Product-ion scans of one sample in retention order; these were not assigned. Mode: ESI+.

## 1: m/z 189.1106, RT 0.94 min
84.025  3
84.060  35
85.046  4
85.063  6
86.041  6
86.077  100
87.078  7
88.045  4
97.019  3
98.038  5
99.045  3
100.911  3
105.916  3
109.037  3
110.047  5
115.038  3
116.049  3
117.918  3
118.926  5
120.063  11
124.095  3
128.001  3
129.083  5
135.017  4
135.989  3
139.071  5
142.053  3
142.108  4
143.109  3
143.981  3
150.073  3
169.116  4
173.078  3
175.106  3
176.969  3
178.120  3

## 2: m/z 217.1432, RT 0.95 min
75.035  6
82.034  12
83.043  22
84.027  9
84.061  93
85.062  9
86.078  9
93.025  14
95.039  8
96.065  8
98.032  6
98.985  10
100.058  7
104.032  6
110.053  92
111.037  18
111.072  9
116.053  100
120.062  22
128.056  6
129.091  13
130.047  9
131.117  7
132.063  11
140.068  14
147.099  7
152.042  9
153.056  10
155.066  18
159.074  7
170.048  9
174.093  6
177.087  8
187.110  9
209.068  7
211.025  7

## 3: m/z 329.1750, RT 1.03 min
84.025  13
84.060  15
86.041  6
86.079  12
91.036  5
97.011  4
110.054  19
112.068  4
113.053  10
116.056  4
127.070  100
128.073  6
129.086  30
130.034  9
130.072  4
136.065  5
140.064  6
148.044  6
155.067  80
156.061  4
157.119  7
158.078  4
159.061  8
167.079  4
169.084  4
169.119  16
171.063  6
175.101  6
195.070  6
196.045  5
197.086  4
219.087  4
226.145  5
254.138  11
269.120  5
272.148  9

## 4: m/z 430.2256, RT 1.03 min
84.060  9
86.041  4
86.077  41
110.053  10
113.054  5
114.049  5
115.071  5
116.052  9
129.087  20
130.037  5
136.058  4
141.086  10
143.064  4
155.065  8
155.102  7
157.084  11
171.061  5
183.101  20
185.078  7
187.059  10
195.062  5
197.086  7
200.129  7
203.090  100
204.092  8
211.099  5
215.126  5
227.095  9
228.122  12
230.107  10
235.085  9
241.073  20
283.080  7
300.110  5
317.140  8
332.141  8

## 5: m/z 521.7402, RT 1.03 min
84.062  30
85.008  29
86.076  19
91.021  26
97.010  27
101.052  15
110.057  16
127.023  16
129.085  28
143.103  100
144.103  21
145.035  32
145.083  27
152.040  27
171.064  33
173.114  28
201.114  32
203.089  16
216.088  16
216.122  45
217.072  19
235.098  17
242.100  64
243.103  18
244.157  42
247.113  20
275.131  21
283.129  19
304.110  16
307.156  31
341.213  91
355.663  32
386.200  58
437.194  26
443.227  19
467.216  22

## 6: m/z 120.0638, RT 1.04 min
77.018  39
78.023  5
81.013  4
91.035  32
92.039  7
93.050  6
95.030  14
102.028  3
103.036  100
104.040  14
105.027  9
117.041  4
118.046  3
120.063  15

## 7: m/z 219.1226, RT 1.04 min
84.026  7
84.061  27
85.066  6
86.017  3
86.077  100
87.080  5
91.033  4
96.064  3
97.057  3
98.042  3
110.054  45
110.083  3
112.069  6
113.017  5
113.048  5
116.053  5
116.090  3
119.034  5
120.064  15
128.037  5
128.095  4
129.037  3
130.050  4
132.086  37
134.046  3
135.037  6
138.034  3
140.072  4
147.074  4
154.073  3
154.086  3
157.062  3
173.114  15
185.029  4
202.112  3
219.122  3

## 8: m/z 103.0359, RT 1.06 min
75.001  2
76.014  4
77.018  100
78.022  10
93.055  2
95.030  23
103.036  32

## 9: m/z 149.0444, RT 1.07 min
77.018  38
78.021  3
79.034  45
91.034  12
92.039  4
93.051  13
95.030  8
103.036  100
104.042  10
105.027  7
107.031  10
121.050  5

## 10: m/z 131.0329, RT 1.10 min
75.002  4
77.018  53
78.022  4
81.012  4
84.026  2
95.031  11
102.028  2
103.036  100
104.039  12
105.027  18

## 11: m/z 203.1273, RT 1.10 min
80.030  4
84.061  17
86.077  100
87.078  11
93.027  4
95.029  3
96.063  4
99.076  3
105.049  4
110.053  9
111.074  4
112.096  6
113.053  3
115.014  6
116.052  4
120.063  15
121.063  4
124.061  3
124.096  4
125.003  5
129.089  3
130.048  4
130.070  3
131.978  5
132.067  9
132.086  16
136.072  4
138.111  6
140.041  5
147.968  5
149.008  4
157.063  3
157.121  8
158.078  5
175.106  4
181.008  4

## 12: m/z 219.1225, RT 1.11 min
83.041  5
84.027  4
84.061  11
86.077  100
87.077  10
94.882  3
110.053  6
112.069  3
120.064  5
121.070  2
128.006  2
128.090  6
130.048  2
132.087  11
158.045  4
163.886  2
172.085  3
173.116  6

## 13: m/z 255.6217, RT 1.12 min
84.059  10
86.077  12
88.017  7
91.037  7
95.041  6
98.040  9
108.023  5
110.054  57
112.069  8
115.067  6
116.054  17
120.066  9
125.056  8
127.073  6
129.084  13
139.073  8
155.072  6
157.095  6
164.092  10
166.048  18
167.101  11
175.107  9
178.085  11
179.078  6
192.093  6
194.117  6
195.101  100
196.102  13
197.116  10
198.120  6
212.123  7
223.143  13
234.114  13
235.114  16
237.125  6
251.141  10

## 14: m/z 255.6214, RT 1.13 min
81.025  8
83.043  9
84.026  7
84.060  22
86.078  15
98.040  11
110.054  88
112.021  10
112.066  9
115.069  6
116.055  22
120.063  11
127.026  6
127.070  7
129.088  10
136.061  9
156.059  14
162.084  6
166.051  10
168.105  12
169.121  8
175.105  9
176.082  6
178.084  12
194.119  7
195.100  100
196.063  6
196.101  17
197.118  15
212.118  20
230.125  10
235.106  12
235.143  9
237.115  10
246.075  6
253.119  8

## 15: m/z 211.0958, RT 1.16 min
77.016  5
78.014  8
81.013  5
83.041  5
84.061  20
84.943  13
86.041  60
87.041  5
88.003  7
98.042  61
99.043  5
99.073  6
103.035  14
110.010  7
110.053  29
110.965  5
112.072  5
114.037  73
115.041  5
120.063  22
129.085  8
132.060  5
134.054  9
137.065  5
146.048  6
147.018  6
152.059  7
154.053  7
165.033  10
165.061  5
166.077  5
176.051  11
180.018  5
183.084  7
209.119  6
211.096  100

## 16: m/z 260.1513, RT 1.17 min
75.035  9
82.045  3
84.025  13
84.061  34
85.013  3
86.077  100
87.081  8
90.036  4
99.074  4
102.058  2
105.052  3
110.052  9
115.066  3
116.056  4
120.038  3
120.064  3
127.069  3
129.086  13
130.070  7
132.089  3
133.093  2
136.056  3
139.079  5
143.101  69
144.104  4
145.061  3
147.100  4
153.097  2
161.059  2
170.052  3
171.099  2
178.887  2
185.072  3
188.059  3
244.155  3
245.079  3

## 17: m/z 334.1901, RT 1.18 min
84.025  6
84.061  18
84.940  4
86.040  4
86.077  68
95.041  4
101.055  7
102.036  6
110.053  11
112.070  3
120.064  34
121.065  5
129.085  7
130.033  10
130.067  4
142.107  5
143.102  13
148.047  5
157.120  10
158.081  4
166.071  7
167.077  4
169.088  4
169.120  4
175.105  3
185.079  4
187.131  100
188.135  4
195.096  4
203.091  5
215.129  9
221.100  5
222.114  5
223.106  4
233.135  5
234.140  4

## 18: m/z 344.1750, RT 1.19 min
84.024  17
84.060  30
85.008  6
86.077  37
102.037  33
110.054  21
111.072  5
112.070  6
115.066  6
116.054  100
117.059  7
120.062  7
124.026  5
127.070  9
129.085  36
130.033  9
130.066  6
136.047  10
139.075  9
141.087  5
143.102  6
155.068  12
156.063  6
166.074  5
181.081  7
183.098  8
187.111  5
201.111  68
202.114  5
209.082  17
215.127  5
217.071  6
227.090  63
229.105  10
230.104  6
244.150  7

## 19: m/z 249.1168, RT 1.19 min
84.024  13
84.061  44
85.022  11
86.077  100
88.019  13
95.042  10
96.062  8
102.036  11
104.033  22
110.007  14
110.054  42
111.008  19
112.073  20
113.090  10
114.093  19
120.064  24
124.025  8
124.059  9
125.028  8
129.085  17
130.034  14
133.014  8
138.074  17
141.088  42
142.088  13
150.045  12
157.091  12
163.092  8
166.072  26
167.074  35
175.102  8
178.121  10
181.086  9
201.109  18
209.116  7
222.032  8

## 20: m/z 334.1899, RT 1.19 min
84.024  8
84.060  18
84.943  4
86.077  89
87.080  5
101.053  16
102.037  7
110.053  12
120.063  27
126.110  5
129.086  10
130.035  13
141.082  4
142.105  15
143.104  11
144.084  4
155.068  4
156.069  4
157.119  10
166.070  13
169.082  8
169.119  4
175.105  4
187.131  100
188.135  12
195.061  4
198.103  4
203.089  5
215.126  10
220.093  4
221.095  5
226.109  4
228.123  4
231.089  3
255.124  5
258.141  4

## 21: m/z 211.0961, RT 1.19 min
84.062  14
85.063  3
86.040  62
86.079  8
87.040  3
87.074  3
92.037  3
92.924  3
93.023  3
98.041  72
98.984  3
99.046  6
99.990  3
103.034  5
107.055  4
110.053  7
112.057  8
114.038  63
120.064  17
136.971  3
138.050  3
138.111  6
140.067  4
143.055  3
149.090  4
151.017  3
165.026  4
166.083  4
168.087  6
169.104  4
175.084  3
181.102  3
183.065  7
187.063  3
195.068  4
211.096  100

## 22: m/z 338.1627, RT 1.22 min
84.025  80
84.060  19
86.076  32
102.036  65
110.052  18
112.069  15
115.070  9
120.063  13
128.052  6
129.085  21
130.034  31
140.066  9
147.036  6
148.045  60
157.093  20
169.084  19
171.066  7
199.096  21
203.087  6
207.099  7
209.079  6
213.080  8
215.128  13
227.094  27
241.071  12
241.120  49
242.071  6
242.119  15
258.146  50
259.091  7
259.151  13
269.115  23
286.141  100
287.144  11
289.062  10
313.065  7

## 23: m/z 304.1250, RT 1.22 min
84.022  9
84.061  32
86.076  100
87.036  10
101.055  7
102.035  10
110.053  18
112.071  9
120.063  6
126.076  7
127.034  8
127.070  70
129.086  42
130.034  6
132.086  11
142.106  19
147.060  11
152.043  10
155.067  8
155.105  7
157.120  8
169.085  10
175.101  9
186.114  10
187.128  15
188.135  6
197.088  8
201.121  8
203.093  8
209.085  7
215.070  14
226.107  7
227.101  7
241.093  6
244.142  8
247.098  16

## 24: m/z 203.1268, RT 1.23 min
84.061  13
86.077  100
87.080  5
96.060  3
100.002  3
100.057  2
103.036  5
110.049  2
117.040  2
119.026  3
120.066  3
132.087  40
133.087  2
152.068  2
175.074  2
176.053  2
176.106  3

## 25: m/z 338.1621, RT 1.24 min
84.025  82
84.063  13
86.077  21
102.037  69
110.053  10
112.068  18
115.069  6
120.064  7
129.086  18
130.033  52
136.061  7
148.045  36
149.052  5
157.092  6
164.070  6
169.083  16
181.083  7
187.132  5
189.135  5
199.093  9
207.104  10
211.093  10
226.107  8
227.092  14
241.074  18
241.119  27
244.115  8
244.152  7
258.144  30
259.082  12
259.151  5
269.116  11
271.140  6
285.162  9
286.142  100
287.141  12

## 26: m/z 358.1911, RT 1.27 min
84.025  20
84.061  44
86.041  62
86.076  100
102.036  16
110.054  35
112.068  12
120.051  9
129.049  11
129.086  47
130.073  10
132.087  39
133.089  10
136.062  16
141.086  11
142.092  8
143.101  26
144.105  16
155.071  14
169.085  16
169.120  9
171.098  8
175.086  8
181.082  13
183.136  83
184.140  18
185.091  10
189.075  70
189.114  20
197.150  8
211.092  8
215.128  16
216.121  10
226.113  9
261.134  11
270.172  12

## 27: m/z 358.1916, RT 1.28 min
84.025  23
84.061  68
85.049  10
86.039  72
86.077  94
87.083  8
102.038  14
110.052  32
112.070  10
129.085  58
130.033  33
130.071  10
130.090  10
132.085  32
136.056  8
141.086  8
143.102  48
144.106  10
148.046  14
151.037  10
157.120  10
167.077  10
169.085  14
171.050  9
181.084  27
183.137  88
187.094  18
189.074  100
189.109  25
209.079  18
211.128  15
213.073  10
216.111  8
249.080  10
261.132  21
309.170  9

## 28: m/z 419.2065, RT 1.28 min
84.025  50
84.060  60
86.078  76
102.037  64
110.052  56
112.070  37
116.053  22
129.084  25
130.035  90
132.085  58
136.060  34
143.102  45
147.060  27
148.045  57
155.065  25
156.068  22
159.057  33
171.060  26
172.044  27
175.108  25
179.072  25
183.063  37
187.056  28
187.096  100
210.107  22
215.089  59
221.115  33
222.112  24
230.127  38
241.118  26
241.144  35
257.152  25
283.173  23
343.152  24
384.206  31
394.166  25

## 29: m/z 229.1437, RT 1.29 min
76.006  6
79.036  6
82.032  8
83.041  9
84.024  100
84.061  69
85.064  9
86.077  27
93.026  7
108.026  10
110.006  7
110.054  61
111.055  10
116.051  17
118.924  7
120.065  7
125.053  13
125.103  7
129.087  21
130.070  10
135.038  9
136.940  7
140.002  8
145.915  7
152.065  7
156.063  11
165.054  8
169.084  10
170.046  9
170.105  6
181.031  7
181.086  10
182.017  22
199.130  6
227.085  6
229.144  6

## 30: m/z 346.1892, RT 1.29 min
84.025  24
84.060  9
86.077  45
102.037  29
103.040  3
105.049  3
110.053  7
116.053  100
117.056  4
119.033  4
120.064  6
127.070  8
129.088  3
130.073  3
136.046  5
139.072  4
155.066  6
156.088  6
157.092  3
170.068  3
181.081  11
183.097  5
185.150  9
187.096  5
188.097  3
201.110  59
202.112  7
204.119  3
208.099  3
209.082  6
213.146  4
227.091  46
228.095  4
229.103  12
244.116  3
286.149  5

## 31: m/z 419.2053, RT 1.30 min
84.025  43
84.061  49
86.075  50
110.054  30
127.069  18
129.085  44
130.034  32
132.084  12
136.062  15
140.057  13
141.090  23
143.064  12
143.102  20
147.061  36
153.050  13
169.083  18
170.047  15
171.062  14
173.076  17
175.116  14
187.094  100
187.131  21
197.094  21
210.098  21
215.096  18
215.125  13
221.118  14
225.079  13
228.127  14
230.128  18
233.140  32
241.073  19
241.149  20
269.113  15
269.141  14
368.178  13

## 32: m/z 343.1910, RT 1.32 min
84.024  8
84.061  13
86.076  30
96.024  5
102.036  22
110.053  6
112.069  5
116.053  57
117.060  5
120.065  10
127.071  24
129.085  19
132.084  5
139.072  8
155.068  33
167.068  7
176.091  5
181.080  7
185.152  26
187.096  100
188.099  17
201.110  89
209.082  14
213.148  10
216.118  5
226.108  8
227.091  52
228.121  9
229.108  30
230.105  6
244.119  43
244.158  10
245.117  6
322.168  5
341.212  7
343.188  6

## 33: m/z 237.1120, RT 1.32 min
84.025  9
84.060  15
85.006  2
85.064  3
86.076  15
91.035  6
91.963  3
98.043  3
103.036  12
110.001  2
110.053  8
112.075  4
113.071  3
116.055  4
120.064  100
121.065  6
129.087  10
130.068  4
136.066  2
141.089  6
157.090  4
159.080  3
162.046  3
166.085  2
173.109  2
174.038  3
175.104  11
183.132  3
186.052  2
187.097  2
199.096  3
201.110  3
212.129  2
213.913  4
221.120  2
230.149  3

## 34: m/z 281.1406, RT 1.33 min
83.042  5
84.025  22
84.062  33
86.040  5
86.077  15
87.024  6
87.083  6
91.036  17
95.043  5
96.063  4
105.052  4
107.032  27
110.053  22
115.069  6
119.029  19
120.064  11
122.053  5
123.028  20
129.085  27
136.060  100
137.061  11
138.178  4
141.089  7
146.044  10
147.030  9
158.078  6
163.070  10
165.040  42
166.040  5
166.085  5
174.042  8
182.068  19
219.044  4
219.065  5
265.041  4
266.077  4

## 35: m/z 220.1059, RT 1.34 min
80.030  3
82.043  3
84.060  5
86.077  18
90.037  4
91.034  8
93.026  6
93.051  5
95.035  3
95.052  3
98.005  9
103.036  14
105.051  3
107.955  3
110.051  9
111.023  3
120.064  100
121.066  6
124.059  7
125.052  4
130.049  16
130.076  3
132.027  3
136.060  4
138.042  3
139.985  6
144.066  4
155.066  3
156.062  9
158.045  19
163.088  3
175.075  5
176.115  3
184.079  4
197.091  4
202.097  5

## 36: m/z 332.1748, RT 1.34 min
83.040  5
84.025  16
84.061  33
86.077  100
87.079  10
90.036  25
102.036  22
108.026  6
110.053  15
122.043  16
129.087  5
130.049  6
132.086  8
138.051  4
141.087  5
155.068  13
156.062  6
157.050  4
157.118  4
165.091  4
166.043  8
175.105  5
183.063  7
183.137  6
185.081  4
187.132  6
200.087  5
201.075  27
208.082  6
215.129  42
216.125  4
219.084  10
231.112  6
243.120  6
276.158  4
277.124  5

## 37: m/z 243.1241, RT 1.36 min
84.026  20
84.061  96
85.021  22
85.069  4
86.041  5
86.077  63
87.080  4
95.030  6
96.061  8
97.046  4
110.054  11
112.058  32
113.017  13
113.054  4
113.090  74
114.024  15
114.092  4
116.056  6
120.063  8
124.059  4
129.086  26
132.085  4
136.057  5
141.087  92
142.052  4
142.090  5
143.103  4
152.128  30
153.132  5
169.082  10
170.091  5
180.126  12
197.152  35
198.158  8
225.148  100
226.151  21

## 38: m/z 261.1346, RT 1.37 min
82.044  4
83.039  3
84.025  100
84.060  9
85.009  3
86.077  87
87.080  2
98.041  2
102.037  18
109.047  2
110.053  9
112.069  6
116.054  3
120.062  3
129.048  2
129.086  10
130.071  5
132.086  27
139.068  3
147.098  6
181.086  2
183.112  2
197.116  19
225.110  2
243.118  3
244.153  3

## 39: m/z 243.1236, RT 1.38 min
81.024  5
82.046  8
84.025  44
84.060  100
85.020  20
85.062  5
86.077  86
94.047  7
95.040  10
96.029  5
96.062  14
110.007  5
110.053  20
112.058  30
113.017  24
113.090  48
114.025  17
114.072  7
114.094  7
115.072  6
116.055  6
120.066  15
124.059  9
129.086  37
141.086  97
142.091  7
151.070  5
152.128  27
169.084  16
170.090  13
171.098  7
180.123  11
197.153  54
198.158  14
225.150  97
226.152  21

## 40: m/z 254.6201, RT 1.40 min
84.026  46
84.060  51
84.942  13
85.045  14
86.078  35
96.026  9
104.048  11
110.054  100
111.059  16
120.064  28
127.985  9
129.088  22
130.072  12
136.062  18
140.064  14
142.000  16
143.102  10
149.093  12
150.079  12
166.039  10
168.049  8
171.093  10
175.103  10
176.105  10
180.105  9
181.095  8
189.023  9
195.099  36
204.102  9
204.123  8
227.121  12
230.061  9
238.138  11
241.151  11
251.160  8
252.137  16

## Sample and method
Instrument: maXis
Extract: methanol
Method: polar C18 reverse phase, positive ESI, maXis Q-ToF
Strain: Prevotella melaninogenica D18
Time: 72 h anaerobic incubation
Run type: medium control
Medium: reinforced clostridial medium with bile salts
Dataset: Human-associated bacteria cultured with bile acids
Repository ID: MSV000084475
